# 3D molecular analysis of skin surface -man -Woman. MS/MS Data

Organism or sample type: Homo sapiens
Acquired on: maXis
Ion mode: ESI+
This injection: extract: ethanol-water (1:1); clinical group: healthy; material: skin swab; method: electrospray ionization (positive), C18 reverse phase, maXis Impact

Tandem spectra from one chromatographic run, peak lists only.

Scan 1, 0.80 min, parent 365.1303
```text
365.134; 100
363.212; 10
359.312; 7
343.173; 12
299.079; 16
235.086; 11
197.773; 9
191.060; 12
125.159; 18
```

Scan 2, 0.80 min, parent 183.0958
```text
167.112; 49
160.134; 22
159.966; 57
143.958; 56
142.963; 42
141.962; 100
141.091; 66
140.952; 29
139.112; 46
126.004; 18
125.982; 51
118.958; 57
115.966; 63
97.970; 94
```

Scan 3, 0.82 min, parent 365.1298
```text
363.250; 60
361.935; 43
338.173; 64
323.222; 79
321.018; 93
305.877; 26
275.011; 67
273.156; 95
251.163; 67
249.855; 74
237.865; 90
233.879; 69
233.006; 45
232.208; 17
229.782; 43
211.069; 76
207.771; 90
183.100; 83
116.087; 64
107.067; 100
```

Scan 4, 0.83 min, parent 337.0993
```text
327.393; 74
312.893; 67
311.051; 90
298.071; 67
293.028; 40
290.888; 67
245.162; 100
222.005; 95
```

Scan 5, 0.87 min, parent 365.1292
```text
363.269; 52
363.038; 30
362.355; 54
353.095; 41
331.370; 66
323.873; 57
322.882; 79
303.920; 62
296.194; 73
295.195; 71
278.776; 88
263.812; 11
254.216; 55
246.957; 50
243.098; 77
207.057; 100
203.175; 57
190.093; 88
185.996; 84
178.923; 55
120.977; 27
```

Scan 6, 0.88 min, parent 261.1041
```text
243.202; 92
241.133; 53
236.015; 72
217.009; 100
215.125; 68
105.001; 88
```

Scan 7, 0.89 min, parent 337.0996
```text
337.104; 100
335.225; 10
334.857; 10
290.094; 12
276.719; 8
265.035; 11
256.241; 9
238.984; 6
225.147; 6
225.111; 8
221.089; 9
199.954; 8
188.084; 9
152.948; 8
134.083; 6
101.028; 6
```

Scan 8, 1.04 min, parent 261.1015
```text
257.281; 44
244.925; 92
243.128; 44
243.028; 58
236.954; 40
190.060; 65
181.051; 100
131.088; 69
129.000; 56
127.002; 69
121.102; 83
101.134; 88
```

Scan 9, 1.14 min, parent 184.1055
```text
165.089; 20
163.955; 22
159.968; 26
154.063; 22
142.960; 24
141.958; 100
116.970; 31
113.965; 27
112.956; 24
111.079; 33
```

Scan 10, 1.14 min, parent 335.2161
```text
317.114; 82
291.116; 100
291.011; 78
260.863; 88
246.882; 65
243.007; 86
184.785; 82
151.068; 59
134.113; 29
```

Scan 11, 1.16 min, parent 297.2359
```text
297.235; 25
295.229; 28
295.185; 49
295.110; 35
294.956; 24
277.691; 9
277.210; 32
258.243; 27
257.252; 100
251.052; 30
247.088; 42
241.226; 28
239.239; 35
227.132; 31
183.098; 40
132.125; 19
109.102; 41
```

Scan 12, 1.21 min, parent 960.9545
```text
957.981; 95
901.344; 44
848.761; 43
847.463; 64
803.661; 34
798.388; 100
793.071; 72
680.957; 38
676.420; 36
670.321; 51
646.674; 84
632.966; 36
626.473; 48
569.961; 26
548.932; 31
527.019; 48
452.933; 15
404.978; 80
```

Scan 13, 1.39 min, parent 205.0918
```text
205.093; 69
189.073; 37
188.073; 87
186.953; 42
168.944; 36
164.948; 39
146.058; 100
145.929; 31
144.079; 28
143.075; 42
138.046; 35
130.063; 28
125.988; 36
118.066; 55
92.971; 38
```

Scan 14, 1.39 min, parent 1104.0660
```text
1101.199; 20
1081.946; 22
1062.926; 13
1041.113; 12
1034.131; 22
1018.903; 20
984.004; 16
957.920; 22
944.960; 12
943.996; 39
936.273; 36
929.963; 18
923.818; 19
907.071; 18
858.700; 14
844.047; 15
641.547; 18
595.379; 19
521.919; 17
206.906; 3
186.070; 5
184.108; 42
183.098; 100
```

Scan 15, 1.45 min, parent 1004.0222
```text
1002.421; 16
993.806; 23
969.350; 30
960.527; 13
959.695; 8
953.453; 23
950.088; 7
948.947; 9
947.740; 23
944.997; 26
944.011; 100
943.970; 51
940.060; 28
937.614; 16
922.301; 23
921.986; 11
901.422; 14
900.012; 23
898.066; 9
890.988; 25
886.218; 35
883.044; 23
861.613; 7
831.770; 22
828.484; 27
818.045; 27
794.771; 32
778.726; 29
774.854; 19
702.899; 27
673.902; 29
636.420; 26
629.990; 26
554.111; 27
427.451; 5
```

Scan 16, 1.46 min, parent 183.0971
```text
183.097; 100
180.022; 24
161.968; 26
160.939; 12
159.969; 58
151.049; 23
143.957; 24
142.970; 26
141.958; 66
127.971; 17
121.065; 37
115.981; 34
115.966; 31
97.971; 50
```

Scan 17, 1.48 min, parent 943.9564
```text
937.419; 33
927.912; 35
927.506; 29
926.270; 27
803.825; 37
779.954; 60
740.901; 88
720.180; 62
688.253; 60
645.779; 54
613.055; 58
587.398; 73
558.872; 69
497.911; 48
493.962; 23
493.100; 42
436.510; 65
342.314; 27
226.011; 46
164.922; 100
```

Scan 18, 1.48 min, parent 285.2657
```text
283.153; 66
270.111; 78
268.964; 66
267.143; 72
266.155; 76
265.139; 80
259.056; 58
247.254; 96
243.938; 70
243.286; 100
243.233; 68
242.926; 92
229.203; 44
206.980; 80
167.141; 82
165.163; 24
139.110; 86
```

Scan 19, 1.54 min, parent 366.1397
```text
366.139; 100
331.269; 29
306.156; 23
294.942; 21
230.162; 21
206.045; 32
191.027; 23
177.900; 19
105.038; 25
```

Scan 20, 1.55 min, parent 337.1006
```text
337.103; 100
335.167; 18
335.120; 9
311.205; 13
293.041; 6
286.041; 10
284.206; 10
277.067; 10
265.755; 15
251.819; 13
251.775; 15
250.825; 16
225.111; 33
168.931; 16
126.026; 16
125.110; 4
125.090; 4
```

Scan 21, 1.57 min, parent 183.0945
```text
181.083; 28
168.941; 32
167.099; 18
159.971; 28
157.973; 45
155.070; 20
141.958; 100
137.094; 25
123.048; 25
114.953; 18
97.972; 25
97.947; 14
91.041; 32
```

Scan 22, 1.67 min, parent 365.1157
```text
351.750; 70
324.888; 100
323.161; 76
303.085; 57
301.148; 87
290.088; 69
289.739; 70
275.757; 9
225.105; 52
197.010; 33
125.096; 81
```

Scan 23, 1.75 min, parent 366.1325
```text
359.240; 65
347.047; 94
338.916; 31
307.159; 63
306.114; 63
286.297; 88
280.110; 96
266.925; 71
219.863; 58
210.099; 85
202.141; 63
183.095; 100
183.014; 65
142.953; 67
129.994; 98
125.995; 90
```

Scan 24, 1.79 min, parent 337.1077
```text
337.106; 100
335.214; 5
321.326; 18
314.126; 14
313.210; 16
259.793; 14
242.876; 13
242.012; 13
237.083; 5
235.859; 19
225.108; 18
191.200; 16
175.112; 12
```

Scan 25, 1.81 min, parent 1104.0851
```text
1083.071; 10
1064.964; 10
1021.897; 13
1002.621; 8
992.356; 7
990.013; 14
948.916; 4
944.990; 14
944.015; 17
943.961; 26
932.507; 14
922.052; 6
912.985; 13
781.533; 18
723.029; 8
659.982; 12
636.892; 13
574.102; 19
562.954; 12
559.987; 17
558.867; 10
509.929; 4
374.943; 16
279.065; 13
266.967; 19
184.104; 31
183.958; 18
183.100; 100
107.967; 22
```

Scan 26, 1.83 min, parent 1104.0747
```text
1083.937; 24
1024.910; 20
959.294; 19
943.987; 22
895.253; 26
789.986; 18
571.087; 19
563.479; 18
467.510; 23
367.809; 32
187.059; 24
184.101; 22
183.831; 9
183.098; 100
181.089; 29
180.166; 4
166.979; 32
166.095; 37
142.858; 23
106.099; 9
```

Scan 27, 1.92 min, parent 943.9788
```text
943.986; 100
941.970; 15
940.974; 12
940.926; 6
925.888; 10
922.834; 7
892.801; 8
846.976; 10
818.853; 9
796.966; 11
767.872; 10
759.375; 13
746.127; 15
744.084; 9
727.011; 9
705.439; 19
680.090; 6
679.815; 9
678.684; 6
671.269; 9
666.502; 15
641.582; 3
609.964; 12
520.728; 7
520.183; 5
520.069; 6
514.754; 9
510.325; 4
397.951; 17
337.752; 22
337.145; 13
335.995; 9
275.156; 3
246.869; 14
209.082; 19
```

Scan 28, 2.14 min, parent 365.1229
```text
363.258; 72
361.803; 51
342.082; 51
342.056; 82
327.235; 39
324.217; 62
319.020; 66
318.861; 44
310.717; 61
310.297; 28
304.959; 23
295.192; 52
282.243; 56
277.068; 72
251.125; 41
245.941; 72
231.859; 49
230.972; 41
224.017; 100
223.062; 79
211.040; 80
188.005; 67
176.218; 59
145.888; 66
145.189; 41
```

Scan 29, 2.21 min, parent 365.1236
```text
363.159; 45
359.259; 45
350.247; 58
343.051; 18
326.098; 49
323.229; 82
305.244; 52
300.136; 75
299.196; 100
292.888; 58
270.972; 48
254.216; 49
250.082; 20
243.100; 75
222.877; 42
205.848; 65
181.089; 62
180.845; 52
157.051; 55
142.937; 74
```

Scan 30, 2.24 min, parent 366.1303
```text
347.248; 52
342.233; 92
341.240; 67
340.259; 56
336.301; 100
292.193; 77
282.869; 56
269.141; 33
255.986; 90
255.267; 88
243.087; 65
235.016; 27
216.936; 77
174.894; 79
168.184; 90
157.029; 94
143.020; 77
```

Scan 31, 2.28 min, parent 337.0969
```text
335.211; 80
332.222; 51
328.327; 42
328.172; 19
321.057; 64
311.075; 73
301.372; 100
298.859; 49
294.741; 64
287.150; 71
281.188; 44
267.006; 53
266.009; 85
260.018; 68
248.928; 54
235.089; 66
227.084; 61
223.097; 68
220.108; 88
185.042; 85
184.169; 85
169.084; 61
160.049; 85
134.998; 46
125.019; 56
120.975; 63
115.092; 76
```

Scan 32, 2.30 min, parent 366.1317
```text
341.236; 49
323.090; 35
320.098; 100
265.198; 14
194.920; 68
192.864; 81
178.181; 57
161.136; 68
157.094; 52
90.921; 33
82.911; 59
```

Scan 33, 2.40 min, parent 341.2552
```text
339.111; 36
335.167; 26
331.204; 30
326.019; 32
325.121; 30
323.072; 30
301.068; 17
281.014; 35
275.083; 24
239.122; 30
229.080; 34
227.141; 12
212.999; 32
211.063; 23
164.075; 26
163.078; 100
105.030; 15
```

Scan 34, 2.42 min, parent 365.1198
```text
357.345; 100
346.236; 70
340.196; 91
325.168; 47
323.136; 65
313.097; 68
312.038; 89
305.209; 70
304.139; 56
281.127; 53
250.239; 53
243.106; 67
239.929; 77
231.084; 53
229.052; 60
223.014; 72
207.175; 56
207.092; 91
167.066; 51
161.131; 61
149.076; 65
```

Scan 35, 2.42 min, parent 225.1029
```text
223.099; 100
209.156; 33
204.932; 37
200.985; 58
186.118; 41
184.990; 39
177.088; 24
173.127; 28
135.115; 43
123.119; 49
121.104; 33
115.990; 51
```

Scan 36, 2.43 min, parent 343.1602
```text
341.239; 35
341.199; 36
331.218; 23
327.080; 44
301.061; 33
227.888; 31
221.089; 42
217.162; 15
188.149; 35
163.074; 100
162.973; 34
145.043; 30
125.134; 35
115.990; 31
106.038; 45
105.031; 31
```

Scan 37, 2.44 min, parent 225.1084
```text
225.111; 100
223.091; 31
207.937; 34
205.077; 45
204.078; 50
190.997; 28
188.032; 44
169.174; 36
151.093; 38
121.097; 42
118.074; 49
88.005; 41
```

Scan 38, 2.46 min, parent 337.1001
```text
337.105; 100
335.187; 8
335.142; 8
309.053; 8
304.076; 7
303.033; 5
302.181; 5
290.793; 5
289.281; 2
287.041; 6
281.100; 5
261.750; 7
252.283; 8
223.266; 7
205.097; 10
203.814; 12
186.923; 6
183.898; 7
182.968; 7
151.097; 9
138.988; 4
137.066; 2
77.997; 4
```

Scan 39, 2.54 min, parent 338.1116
```text
338.109; 100
336.210; 73
323.247; 94
319.970; 65
314.144; 52
313.210; 79
298.862; 73
281.174; 73
277.127; 37
243.050; 85
217.949; 46
182.982; 73
174.179; 21
170.170; 73
165.992; 42
156.962; 65
155.104; 83
112.994; 79
```

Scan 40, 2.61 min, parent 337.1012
```text
337.102; 100
335.294; 6
335.218; 5
335.178; 9
331.066; 11
319.287; 7
318.210; 7
312.238; 11
312.189; 9
293.106; 10
291.014; 8
275.258; 6
249.126; 8
241.804; 12
237.046; 8
149.091; 9
141.174; 5
```
